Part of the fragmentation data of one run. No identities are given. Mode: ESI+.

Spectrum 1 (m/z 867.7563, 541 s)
- 102.066:49
- 115.075:44
- 117.091:78
- 141.088:49
- 173.152:65
- 174.149:78
- 204.096:51
- 231.193:100
- 255.227:55
- 309.281:55
- 337.103:69
- 349.246:51
- 553.418:53
- 864.715:47

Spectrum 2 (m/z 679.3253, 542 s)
- 283.260:7
- 327.077:17
- 337.104:47
- 338.108:9
- 365.135:100
- 366.139:27
- 383.141:26
- 384.142:6
- 439.202:21
- 440.204:7
- 495.265:13
- 607.394:7
- 663.452:61
- 664.456:33

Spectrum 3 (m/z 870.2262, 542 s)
- 115.109:16
- 117.091:6
- 159.142:5
- 173.154:17
- 255.237:9
- 292.230:5
- 337.108:5
- 365.119:7
- 487.330:5
- 867.654:100
- 867.884:6
- 868.156:99
- 868.400:6
- 868.654:51

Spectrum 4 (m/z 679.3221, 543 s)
- 283.264:5
- 327.077:4
- 337.104:39
- 338.108:9
- 365.136:100
- 366.138:20
- 383.140:11
- 439.204:11
- 440.210:5
- 495.267:7
- 607.389:4
- 663.451:27
- 664.456:14
- 665.457:5

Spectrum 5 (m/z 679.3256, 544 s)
- 233.173:3
- 283.263:4
- 327.078:4
- 337.104:54
- 338.109:9
- 365.136:100
- 366.140:28
- 367.137:6
- 383.139:7
- 439.204:10
- 495.263:5
- 663.454:18
- 664.456:6
- 677.607:4

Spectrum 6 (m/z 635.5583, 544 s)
- 116.112:49
- 117.092:80
- 173.153:100
- 231.197:84
- 283.264:91
- 301.224:42
- 337.106:55
- 405.327:57
- 626.977:100
- 627.475:74
- 629.448:57
- 633.470:65
- 633.560:55
- 633.601:70

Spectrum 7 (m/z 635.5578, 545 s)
- 115.111:37
- 116.115:58
- 117.089:70
- 173.153:100
- 231.195:42
- 269.724:48
- 283.264:63
- 284.268:49
- 296.888:34
- 626.978:69
- 627.481:49
- 627.992:60
- 629.457:66
- 632.583:38

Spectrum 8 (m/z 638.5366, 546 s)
- 115.112:6
- 173.154:21
- 175.131:5
- 269.719:6
- 545.374:5
- 626.972:20
- 627.473:16
- 627.973:12
- 629.448:7
- 629.955:6
- 635.490:49
- 635.990:100
- 636.494:42
- 636.993:13

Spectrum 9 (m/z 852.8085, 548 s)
- 146.909:20
- 175.132:21
- 247.851:24
- 283.262:100
- 284.257:34
- 301.224:24
- 305.243:22
- 338.110:19
- 339.189:19
- 395.368:21
- 513.114:21
- 525.857:24
- 598.977:21
- 727.540:23

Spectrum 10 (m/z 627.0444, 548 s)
- 115.111:81
- 117.089:56
- 173.152:66
- 231.198:53
- 241.197:64
- 269.717:62
- 283.259:49
- 301.215:100
- 327.766:47
- 337.101:44
- 347.283:49
- 411.365:43
- 429.277:50
- 624.798:75

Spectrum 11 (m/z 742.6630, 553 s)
- 173.155:15
- 174.151:13
- 214.156:26
- 262.251:62
- 263.253:14
- 300.285:15
- 309.273:24
- 338.107:13
- 544.504:17
- 562.515:57
- 563.519:23
- 724.570:100
- 725.575:30
- 740.586:23

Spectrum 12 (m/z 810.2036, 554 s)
- 115.113:23
- 117.093:23
- 118.095:14
- 153.086:14
- 173.152:16
- 199.151:13
- 283.260:100
- 295.267:13
- 337.107:26
- 377.195:15
- 401.384:14
- 801.601:18
- 808.572:30
- 808.689:61

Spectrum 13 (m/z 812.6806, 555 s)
- 117.091:30
- 118.093:15
- 173.154:32
- 277.146:13
- 283.261:41
- 365.133:14
- 374.275:13
- 801.604:16
- 808.658:23
- 809.124:21
- 809.616:85
- 810.116:100
- 810.622:52
- 811.112:20

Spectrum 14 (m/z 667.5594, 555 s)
- 115.108:16
- 309.283:13
- 331.200:12
- 353.081:17
- 429.278:12
- 655.987:13
- 656.501:17
- 664.511:71
- 665.010:100
- 665.144:18
- 665.447:12
- 665.516:50
- 666.019:12
- 667.567:18

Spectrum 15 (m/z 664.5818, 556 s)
- 117.090:100
- 173.154:35
- 655.997:36
- 656.495:44
- 657.011:31
- 658.961:23
- 660.962:20
- 661.478:21
- 661.533:40
- 661.836:23
- 662.160:24
- 662.451:25
- 662.501:19
- 662.579:24

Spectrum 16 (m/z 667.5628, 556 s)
- 173.153:8
- 231.195:15
- 269.718:9
- 298.741:12
- 301.216:8
- 327.761:8
- 356.789:14
- 656.003:25
- 656.496:10
- 657.002:18
- 664.512:96
- 665.013:100
- 665.512:52
- 666.013:24

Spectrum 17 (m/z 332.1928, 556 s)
- 105.034:25
- 106.036:7
- 149.059:100
- 150.062:13
- 184.897:3
- 197.113:2
- 212.237:2
- 223.122:2
- 268.168:3
- 297.204:3

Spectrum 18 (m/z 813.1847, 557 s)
- 115.110:33
- 117.094:16
- 173.152:27
- 233.169:19
- 284.267:27
- 298.734:16
- 328.272:18
- 337.111:16
- 801.585:16
- 809.607:47
- 810.115:100
- 810.613:87
- 811.119:20
- 811.608:35

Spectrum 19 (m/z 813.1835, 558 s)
- 173.152:33
- 175.136:15
- 231.197:25
- 284.268:12
- 365.140:14
- 427.304:12
- 429.283:22
- 499.349:13
- 809.118:15
- 809.613:97
- 810.112:100
- 810.618:96
- 811.120:17
- 811.600:12

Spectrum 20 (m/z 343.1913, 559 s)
- 105.033:24
- 106.036:4
- 163.074:100
- 164.076:18
- 165.081:4
- 175.004:5
- 211.175:4
- 223.916:6
- 291.195:5
- 311.219:4
- 341.262:7

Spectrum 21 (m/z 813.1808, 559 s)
- 115.110:13
- 117.088:9
- 173.152:29
- 231.197:14
- 283.264:18
- 337.104:29
- 499.335:26
- 500.339:16
- 809.613:50
- 809.692:13
- 810.116:100
- 810.615:47
- 811.118:53
- 811.626:20

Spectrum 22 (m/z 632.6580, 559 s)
- 186.119:9
- 227.122:11
- 283.264:100
- 284.266:22
- 297.282:9
- 337.101:9
- 338.117:9
- 341.262:10
- 362.233:11
- 433.344:19
- 613.462:12
- 614.570:9
- 615.554:9
- 627.456:9

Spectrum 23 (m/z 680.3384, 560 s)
- 173.151:2
- 283.263:3
- 284.266:4
- 330.241:2
- 337.103:41
- 338.107:11
- 365.135:100
- 366.140:19
- 367.140:4
- 663.455:3
- 677.460:3
- 678.605:3

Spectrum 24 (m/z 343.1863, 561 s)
- 105.033:35
- 106.036:5
- 107.967:3
- 109.101:8
- 125.130:5
- 133.086:3
- 162.803:4
- 163.075:100
- 164.077:16
- 165.075:4
- 221.157:4
- 340.109:4
- 340.388:3
- 341.264:4

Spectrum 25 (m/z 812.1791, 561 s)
- 115.110:15
- 117.090:11
- 173.153:22
- 231.194:10
- 233.176:9
- 283.263:31
- 284.267:14
- 337.105:8
- 499.377:8
- 808.686:16
- 809.613:100
- 809.689:12
- 810.113:100
- 810.619:62

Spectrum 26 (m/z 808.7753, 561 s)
- 115.112:20
- 117.092:16
- 173.153:33
- 231.195:30
- 233.175:30
- 269.716:21
- 270.218:23
- 283.264:100
- 284.262:20
- 298.737:21
- 299.241:15
- 327.756:14
- 328.262:15
- 805.566:15

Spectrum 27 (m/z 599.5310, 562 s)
- 119.085:6
- 125.096:6
- 157.102:7
- 159.117:5
- 195.104:10
- 223.147:5
- 295.190:15
- 296.195:7
- 317.164:8
- 337.103:5
- 365.138:7
- 411.360:100
- 412.366:37
- 413.364:16

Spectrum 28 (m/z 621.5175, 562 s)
- 111.079:68
- 175.137:76
- 243.168:71
- 281.145:74
- 295.194:94
- 301.217:76
- 355.927:71
- 365.131:97
- 366.130:85
- 385.836:100
- 386.828:82
- 472.859:76
- 618.470:76
- 619.302:94

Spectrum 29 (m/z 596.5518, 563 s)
- 105.065:8
- 107.092:8
- 109.101:8
- 145.099:11
- 157.100:10
- 277.177:11
- 279.224:10
- 295.189:51
- 296.197:18
- 337.104:8
- 411.362:100
- 412.366:44
- 422.315:8
- 561.482:9

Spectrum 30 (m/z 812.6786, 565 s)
- 115.111:11
- 117.090:8
- 173.153:21
- 174.159:4
- 231.195:7
- 283.264:16
- 284.264:11
- 365.137:9
- 801.099:5
- 808.686:9
- 809.615:84
- 810.115:100
- 810.620:68
- 811.118:18

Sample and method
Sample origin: Homo sapiens
Mass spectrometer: maXis
Material: skin swab
Data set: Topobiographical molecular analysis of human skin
